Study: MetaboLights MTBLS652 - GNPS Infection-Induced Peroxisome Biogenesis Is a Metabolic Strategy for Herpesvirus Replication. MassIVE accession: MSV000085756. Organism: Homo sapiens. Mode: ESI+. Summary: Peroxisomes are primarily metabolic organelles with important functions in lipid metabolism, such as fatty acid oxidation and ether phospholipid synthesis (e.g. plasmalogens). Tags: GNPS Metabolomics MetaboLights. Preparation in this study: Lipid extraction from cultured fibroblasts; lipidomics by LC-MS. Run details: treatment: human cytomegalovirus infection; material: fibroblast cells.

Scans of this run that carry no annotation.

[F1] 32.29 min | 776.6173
strong (>30%): 733.2358
medium (5-30%): 414.0825 635.2678 732.6124

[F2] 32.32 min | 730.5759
strong (>30%): 392.1083
medium (5-30%): 294.2613 339.0804 364.0922 712.2545
weak (<5%): 367.1908

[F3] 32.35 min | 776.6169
strong (>30%): 733.1205
medium (5-30%): 634.9449 635.4685 733.6765
weak (<5%): 414.1906

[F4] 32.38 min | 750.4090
strong (>30%): 609.3542 709.3154
medium (5-30%): 364.1766 370.3410 390.2236 687.1658 705.1905 708.6650 732.0593 738.0445

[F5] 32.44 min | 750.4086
strong (>30%): 364.2369 387.2114 609.2585 662.8723 709.3156 732.3447
medium (5-30%): 266.2299 390.2841 594.3806 654.8655

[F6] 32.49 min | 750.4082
strong (>30%): 364.2266 390.1240 609.2347 705.0411 709.1788 732.4452
medium (5-30%): 333.1135 662.8774 715.3123 722.0074

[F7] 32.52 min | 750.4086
strong (>30%): 709.1474
medium (5-30%): 361.0214 364.2701 387.0781 389.6910 390.2279 607.5330 609.4019 714.7366
weak (<5%): 606.2418

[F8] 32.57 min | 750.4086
strong (>30%): 709.1498
medium (5-30%): 364.2142 390.0747 483.0904 607.1963 608.8645 609.3987 705.2610 732.3600
weak (<5%): 310.0894

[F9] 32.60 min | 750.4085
strong (>30%): 609.2585 709.2056
medium (5-30%): 364.1229 387.2458 390.1765 608.7070 613.4246 663.2739 705.2824 732.5290

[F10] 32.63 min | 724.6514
strong (>30%): 364.0779 436.7713 437.3294 587.1609 661.2347 679.0510 694.2993 706.3948 707.1716
medium (5-30%): 360.9095

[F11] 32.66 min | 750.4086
strong (>30%): 709.1874
medium (5-30%): 364.1925 390.2398 607.4072 609.1255 650.4500 687.2567 705.2283 728.5277 732.1080

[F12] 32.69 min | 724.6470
strong (>30%): 289.0256 364.1582 437.1405 587.3848 661.1895 678.9855 707.0740
medium (5-30%): 361.2244 425.2396 436.4727

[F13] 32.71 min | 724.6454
strong (>30%): 271.1038 288.9917 364.0454 437.1704 587.1406 678.8748 706.9257
medium (5-30%): 266.1494 661.3238 679.6368

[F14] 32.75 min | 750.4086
strong (>30%): 364.1516 709.1020
medium (5-30%): 365.2874 392.2844 607.1714 609.2723 668.8232 686.8524 705.3378 732.3030

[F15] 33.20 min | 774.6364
strong (>30%): 504.1681 505.2504 632.2980
medium (5-30%): 482.1078 506.2526 509.2383 631.3342 633.4678 731.3056 755.2934

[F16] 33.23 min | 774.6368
strong (>30%): 505.2657 632.2238
medium (5-30%): 504.1965 506.3296 509.2534 532.2916 533.2780 633.4348 755.4429 756.2997

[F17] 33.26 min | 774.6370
strong (>30%): 505.1781 632.3032
medium (5-30%): 482.0871 504.2288 509.2174 631.2696 633.2344 731.3369 755.2501 756.1318

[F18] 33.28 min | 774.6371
strong (>30%): 505.2292 632.2018
medium (5-30%): 482.1784 504.1726 506.1651 509.4247 591.3801 632.7083 633.3719 755.2444

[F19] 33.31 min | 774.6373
strong (>30%): 505.1741 632.2003
medium (5-30%): 482.3462 504.1999 509.1723 532.2333 633.3428 731.3153 755.3649 756.2592

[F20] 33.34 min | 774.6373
strong (>30%): 632.2341
medium (5-30%): 482.0765 504.1786 505.2131 509.3175 591.2894 633.3959 731.2830 755.1039 756.1918

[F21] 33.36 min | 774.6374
strong (>30%): 482.1848 632.2598
medium (5-30%): 504.0530 505.3030 508.9984 532.1514 591.2811 631.3848 633.3816 731.2974

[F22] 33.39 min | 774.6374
strong (>30%): 482.1353 632.2208 633.3010
medium (5-30%): 504.0616 505.3112 591.2751 630.9807 731.2837 755.2003 756.3099

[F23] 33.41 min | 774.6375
strong (>30%): 632.3433
medium (5-30%): 482.2163 504.0880 505.2049 532.2105 533.2588 591.3493 631.3212 633.2646 756.1923

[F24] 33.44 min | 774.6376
strong (>30%): 482.2107 632.2369 633.2917
medium (5-30%): 504.1163 505.1743 508.1346 510.1826 532.2170 591.2086 731.3672

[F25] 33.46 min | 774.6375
strong (>30%): 482.3226 632.2347 633.2691
medium (5-30%): 504.1597 505.3148 532.2374 536.3107 591.3384 631.4301 731.2580

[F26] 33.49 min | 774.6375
strong (>30%): 482.2885 505.1740 632.2710
medium (5-30%): 464.1084 504.2926 510.1646 532.2399 591.2711 633.3034 731.4102

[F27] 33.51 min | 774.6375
strong (>30%): 482.3148 632.2569
medium (5-30%): 504.3856 505.4233 510.2834 532.4047 591.3684 631.1989 633.3323 731.1828

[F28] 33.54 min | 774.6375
strong (>30%): 482.2185 632.3135
medium (5-30%): 504.0069 510.2203 532.4290 536.2156 591.5892 631.3734 633.4971 731.3190

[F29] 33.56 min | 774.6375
strong (>30%): 482.1372 510.2151 532.3183 631.9033 632.4826 633.4619 731.1763
medium (5-30%): 504.2506 505.0894 591.3856

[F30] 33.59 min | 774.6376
strong (>30%): 482.3479 504.1472 510.3286 591.2532 632.2435 633.2249
medium (5-30%): 532.1303 536.1705 731.3496 755.8251

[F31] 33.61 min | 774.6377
strong (>30%): 482.1794 632.3358
medium (5-30%): 504.3481 505.1476 509.9563 510.6069 532.2386 591.2181 633.3031 731.3306

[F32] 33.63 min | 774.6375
strong (>30%): 482.1777 510.2744 591.3938 631.8567 632.3746 633.2238
medium (5-30%): 492.2563 504.8192 532.0800 590.8502

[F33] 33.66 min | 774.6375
strong (>30%): 482.3068 504.1563 510.2744 632.2243
medium (5-30%): 492.2035 505.9222 533.2332 591.3315 631.3826 633.2500

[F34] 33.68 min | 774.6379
strong (>30%): 482.2480 504.0780 510.2826 591.2753 632.2842 633.3942 731.1428
medium (5-30%): 505.2709 509.7517 532.3694

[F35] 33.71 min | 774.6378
strong (>30%): 482.2736 504.0615 510.1972 632.1690
medium (5-30%): 464.2222 492.3056 505.0594 532.0905 591.2608 633.4431

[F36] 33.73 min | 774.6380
strong (>30%): 482.1039 510.1568 591.2364 632.1827
medium (5-30%): 390.3147 492.5424 504.0196 505.3115 631.4229 633.2815

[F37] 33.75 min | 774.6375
strong (>30%): 482.2122 510.2325 591.4019 632.3102
medium (5-30%): 464.1411 504.3553 509.4243 532.3951 633.3771 731.4011

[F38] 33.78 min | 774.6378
strong (>30%): 482.0981 510.1598 591.1412 632.4182
medium (5-30%): 492.2184 504.0844 505.0181 506.1019 619.4130 631.2244

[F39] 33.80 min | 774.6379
strong (>30%): 482.2802 504.1335 510.0954 591.2689 632.3188
medium (5-30%): 505.2233 510.6103 532.1439 633.3212 731.1074

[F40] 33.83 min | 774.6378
strong (>30%): 482.1796 504.3486 510.2084 591.4359 632.3088
medium (5-30%): 505.1107 631.4224 633.2151 714.4433 731.5084

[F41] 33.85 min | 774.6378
strong (>30%): 482.1907 510.3087 591.3272 632.1940 633.4042
medium (5-30%): 463.9147 492.3425 509.6168 532.1651 713.7454

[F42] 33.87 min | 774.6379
strong (>30%): 482.1155 510.2135 632.2893
medium (5-30%): 492.2465 503.9715 505.3667 591.1711 619.4912 631.5099 633.4362

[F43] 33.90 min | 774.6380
strong (>30%): 504.2823 510.1671 591.2480 632.3728 633.3971
medium (5-30%): 482.1765 492.1829 505.2466 631.3411 755.6697

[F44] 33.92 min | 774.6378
strong (>30%): 482.2202 510.0851 591.2264 632.4152
medium (5-30%): 390.3177 492.1958 504.0924 505.2544 532.2500 633.4522

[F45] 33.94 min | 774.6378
strong (>30%): 482.2841 510.2719 591.1483 632.2461
medium (5-30%): 445.3205 492.1881 532.1047 633.3152 714.2230 730.9937

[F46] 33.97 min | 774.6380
strong (>30%): 504.1862 510.1507 591.2225 632.2987
medium (5-30%): 482.1183 492.3841 505.0434 631.6577 633.2576 731.5040

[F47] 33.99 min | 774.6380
strong (>30%): 510.1737 591.1432 632.3635
medium (5-30%): 406.0994 482.1277 492.4862 504.2207 505.3177 508.1495 633.3625

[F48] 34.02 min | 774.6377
strong (>30%): 504.2672 510.1823
medium (5-30%): 464.4423 482.2641 492.2407 591.1391 632.3768 633.1251 755.3395 756.7882

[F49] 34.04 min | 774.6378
strong (>30%): 510.2318 632.4932
medium (5-30%): 482.2868 492.3268 504.1209 505.3381 508.2528 591.3104 631.9292 633.3201

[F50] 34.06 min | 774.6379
strong (>30%): 510.2119 632.3293
medium (5-30%): 492.1596 504.2512 508.0642 591.1876 633.2790 731.1530
weak (<5%): 532.2617 631.6614

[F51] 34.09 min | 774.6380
strong (>30%): 510.2281 632.0436
medium (5-30%): 482.2937 492.2490 504.1488 591.2654 631.1181 632.6024 633.4164 731.3262

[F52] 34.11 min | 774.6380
strong (>30%): 482.3514 504.1735 510.1829 591.1785 632.1992 633.1638
medium (5-30%): 445.5330 492.3160 714.0793 731.2197

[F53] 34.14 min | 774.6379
strong (>30%): 492.2724 510.2388 591.1964 632.3966
medium (5-30%): 482.1424 504.0670 532.3813 631.3520 633.3372 714.5042

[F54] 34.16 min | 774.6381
strong (>30%): 482.1718 504.2908 510.2258 632.2255
medium (5-30%): 491.9086 492.4288 590.8975 591.5540 630.4459 633.3511

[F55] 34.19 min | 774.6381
strong (>30%): 510.1937 632.2385
medium (5-30%): 389.9841 482.0783 492.2746 532.1118 591.0375 631.2596 633.4417 714.1100

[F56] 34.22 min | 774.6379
strong (>30%): 482.0922 510.2408 632.2769
medium (5-30%): 492.0397 504.1020 590.8199 591.4320 633.2411 727.9012 755.9631

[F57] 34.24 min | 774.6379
strong (>30%): 510.2037 591.3248 632.2816
medium (5-30%): 482.3014 492.2910 504.2391 505.2629 632.8049 633.4518 714.4515

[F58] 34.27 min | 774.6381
strong (>30%): 510.2396 632.1441 633.3655
medium (5-30%): 482.1866 492.0901 504.2147 591.3056 672.9145 731.3610 756.1343

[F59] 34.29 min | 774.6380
strong (>30%): 482.1638 510.1699 591.2090 632.2266
medium (5-30%): 369.1566 492.3173 504.1792 631.2033 633.5499 727.1748

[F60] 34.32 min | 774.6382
strong (>30%): 510.3709 591.2639 632.2285
medium (5-30%): 482.2658 492.2390 504.2118 509.8441 532.3492 631.5527 633.1003

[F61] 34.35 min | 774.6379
strong (>30%): 482.1288 510.2522 632.3898
medium (5-30%): 390.0751 492.3944 504.2370 591.3526 633.3478 697.4530 731.1299

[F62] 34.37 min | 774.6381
strong (>30%): 482.1689 504.1627 510.1567 591.1865 632.2310
medium (5-30%): 492.4398 531.9589 633.1274 673.8533 756.4389

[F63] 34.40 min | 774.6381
strong (>30%): 482.1031 510.2321 632.2838
medium (5-30%): 504.1017 505.0715 591.2649 631.2736 633.4526 742.9725 755.3008

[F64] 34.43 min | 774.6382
strong (>30%): 482.2268 504.1926 510.3593 632.2531 633.2194
medium (5-30%): 509.6224 590.9900 731.3240 755.7013 761.5740

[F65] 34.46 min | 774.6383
strong (>30%): 482.1289 504.2393 510.1772 591.2377 632.2853 633.2849
medium (5-30%): 369.0962 532.2282 731.4930 756.3116

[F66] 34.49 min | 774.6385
strong (>30%): 482.3161 510.1710 632.3655
medium (5-30%): 390.4025 504.1260 532.3530 591.3112 633.4920 731.2523 755.3339

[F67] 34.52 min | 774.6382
strong (>30%): 482.2242 510.3258 591.1046 632.3289 633.2676 731.3780
medium (5-30%): 504.2613 631.5837 755.4794 756.5220

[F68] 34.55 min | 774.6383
strong (>30%): 482.3893 510.3101 591.3512 632.0662 632.5867 633.3706
medium (5-30%): 390.2594 492.0829 532.3118 731.3394

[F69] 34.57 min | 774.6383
strong (>30%): 482.3567 510.2713 591.2501 632.2551 633.4447
medium (5-30%): 390.1948 492.4402 504.1300 532.1618 631.3365

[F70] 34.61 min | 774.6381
strong (>30%): 482.2182 510.2365 632.3324 633.5033
medium (5-30%): 390.2742 492.1202 504.2375 591.3245 656.3077 755.4985

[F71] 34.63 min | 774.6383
strong (>30%): 510.3214 591.3177 631.2171 632.3655 633.2015
medium (5-30%): 482.3544 504.2046 633.7571 731.3522 756.2443

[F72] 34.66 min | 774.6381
strong (>30%): 482.2295 510.2911 632.3705 633.3670
medium (5-30%): 390.0849 532.4187 591.1453 631.4122 755.3444 756.2087

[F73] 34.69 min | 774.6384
strong (>30%): 482.2070 510.2800 591.4376 632.3148 633.3259
medium (5-30%): 532.3328 631.2532 755.3954 756.4451 757.0547

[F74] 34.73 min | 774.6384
strong (>30%): 510.2038 632.2532 633.2982
medium (5-30%): 482.2389 532.1251 591.2362 611.5904 631.2037 673.8528 755.6158

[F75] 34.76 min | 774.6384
strong (>30%): 482.2960 632.3041 633.4240
medium (5-30%): 370.2743 510.0941 591.1624 631.6357 656.2516 755.1844 756.5764

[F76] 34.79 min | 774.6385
strong (>30%): 482.3341 632.2932 633.3026
medium (5-30%): 390.2263 510.1275 532.1958 591.2302 755.2150 756.2481 756.8455

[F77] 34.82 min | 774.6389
strong (>30%): 482.3304 632.2887 633.3649
medium (5-30%): 509.8355 510.4304 591.3546 611.4637 631.2649 674.1101 756.0641

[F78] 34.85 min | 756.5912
strong (>30%): 392.1131
medium (5-30%): 294.1975 364.1132 365.1521 390.1304 393.0608 420.0916 738.2515

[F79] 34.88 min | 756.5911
strong (>30%): 392.1116
medium (5-30%): 294.1687 364.0558 365.0597 390.0911 393.1785 420.1193 738.2371

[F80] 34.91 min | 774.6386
strong (>30%): 482.2495 510.4229 591.4191 632.4597 633.3309
medium (5-30%): 390.2311 464.3263 631.5693 674.8425 714.5006

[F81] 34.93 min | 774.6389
strong (>30%): 633.2108
medium (5-30%): 390.1769 482.3365 510.4341 590.8362 591.4366 632.3417 730.9973 755.2256 756.3096

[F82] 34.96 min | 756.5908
strong (>30%): 364.0739 392.1022
medium (5-30%): 294.1887 365.1288 390.1165 393.1779 420.0906 738.2959
weak (<5%): 266.1462

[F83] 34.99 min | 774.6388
strong (>30%): 481.9445 510.2905 633.3595
medium (5-30%): 368.8766 436.2799 518.1225 591.2925 632.5051 644.8188 739.0381

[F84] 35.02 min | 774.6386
strong (>30%): 482.1888 632.4537 633.3867 756.1477
medium (5-30%): 384.9854 538.1345 591.3577 611.2985 728.3367 756.6536

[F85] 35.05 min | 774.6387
strong (>30%): 633.3819
medium (5-30%): 368.8145 370.7450 389.9639 405.1145 510.1385 632.0734 632.5830 755.5544 756.3889

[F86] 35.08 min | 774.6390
strong (>30%): 633.3708
medium (5-30%): 294.7461 390.0757 482.0005 506.2694 510.0099 536.2906 632.3979 643.7089 756.6170

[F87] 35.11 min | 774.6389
strong (>30%): 633.3586 756.5042
medium (5-30%): 296.8381 370.8317 392.1176 482.3242 492.2927 510.0647 632.2162 755.4574

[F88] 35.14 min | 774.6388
strong (>30%): 633.2545 756.4772
medium (5-30%): 296.2069 296.9720 368.8898 390.2314 482.0999 510.2641 538.2826 632.5098

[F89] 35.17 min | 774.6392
strong (>30%): 633.2770
medium (5-30%): 282.0056 295.8749 368.8568 370.6925 632.4512 645.3651 755.4435 756.1256 756.6489

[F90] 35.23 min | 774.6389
strong (>30%): 369.0410 633.2971 756.2811
medium (5-30%): 294.6866 297.1083 370.9618 389.9580 505.2350 510.2483 632.4471

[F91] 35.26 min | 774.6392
strong (>30%): 633.2899
medium (5-30%): 282.2940 294.8666 296.7731 368.7384 369.7101 370.9123 509.8472 632.5259 756.2967

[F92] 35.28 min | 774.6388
strong (>30%): 633.3336
medium (5-30%): 221.1053 281.1031 295.7566 368.9926 370.0834 370.8618 510.5909 756.0272 756.6687

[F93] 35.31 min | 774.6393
strong (>30%): 368.7228 633.4396
medium (5-30%): 221.0067 295.8132 369.9098 370.8286 589.2455 631.4763 632.4799 756.3275

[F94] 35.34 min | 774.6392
strong (>30%): 370.7882 633.2803 756.1263
medium (5-30%): 221.9671 294.8730 368.7895 510.2755 631.4570 632.4641 756.7223

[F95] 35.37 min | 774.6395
strong (>30%): 633.4197
medium (5-30%): 220.9664 280.8857 296.9079 368.8312 369.7659 370.6860 390.0789 510.2327 756.1675

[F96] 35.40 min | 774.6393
strong (>30%): 632.4277 633.4268
medium (5-30%): 221.0609 223.1153 294.8524 369.1049 370.9257 390.1696 539.9821 756.0643

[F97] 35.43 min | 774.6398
strong (>30%): 633.3253
medium (5-30%): 220.9884 280.9529 295.0875 296.9812 368.6933 370.7096 390.0110 755.7944 756.4225

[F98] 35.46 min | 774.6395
strong (>30%): 633.3163
medium (5-30%): 221.0771 295.0051 296.9529 368.8239 370.8159 390.0200 631.3942 632.4971 756.3178

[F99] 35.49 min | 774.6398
strong (>30%): 633.2985
medium (5-30%): 280.9618 294.8811 295.8562 368.8146 369.8316 756.2960
weak (<5%): 370.8656

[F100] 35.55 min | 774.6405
strong (>30%): 633.2993
medium (5-30%): 294.7730 368.7960 370.9131 390.0888 756.1140
weak (<5%): 221.0383 296.0477 296.7929
